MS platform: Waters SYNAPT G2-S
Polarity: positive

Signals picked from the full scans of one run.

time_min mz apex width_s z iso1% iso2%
3.90 174.9379 2.3e2 68 - - -
3.90 389.8127 2.0e2 28 - - -
3.90 248.9058 1.6e2 33 - - -
3.90 412.7991 1.3e2 36 - - -
3.98 125.9864 9.2e2 232 - - -
3.98 246.8939 6.1e2 84 - - -
3.98 301.0760 5.1e2 104 - - -
3.98 217.8607 3.1e2 92 - - -
3.98 435.2553 2.4e2 61 - - -
3.98 140.9907 2.1e2 51 - - -
3.98 149.9530 1.7e2 23 - - -
4.04 209.9388 5.3e2 89 - - -
4.04 179.9904 4.4e2 201 - - -
4.04 128.9714 3.1e2 72 - - -
4.04 243.8982 3.0e2 99 - - -
4.04 265.1414 2.7e2 87 - - -
4.04 149.9587 2.0e2 48 - - -
4.04 224.1293 1.8e2 31 - - -
4.04 156.9659 1.7e2 68 - - -
4.04 207.9875 1.5e2 20 - - -
4.04 126.9606 1.4e2 31 - - -
4.12 184.8855 1.1e3 193 - - -
4.12 124.9564 5.9e2 76 - - -
4.12 251.9113 5.1e2 31 - - -
4.12 116.9731 4.5e2 59 - - -
4.12 308.8679 4.4e2 40 - - -
4.12 241.8851 4.3e2 79 - - -
4.12 234.9434 4.1e2 21 - - -
4.12 288.8620 3.6e2 56 - - -
4.12 234.8608 2.2e2 31 - - -
4.12 307.1495 1.8e2 33 - - -
4.17 236.9389 2.6e3 249 - - -
4.17 241.0680 1.4e3 20 - - -
4.17 133.9120 4.4e2 112 - - -
4.17 140.9951 3.9e2 23 - - -
4.17 215.8889 3.6e2 68 - - -
4.17 181.0464 3.2e2 33 - - -
4.17 243.8814 2.3e2 48 - - -
4.17 245.8798 1.7e2 25 - - -
4.17 253.1036 1.3e2 25 - - -
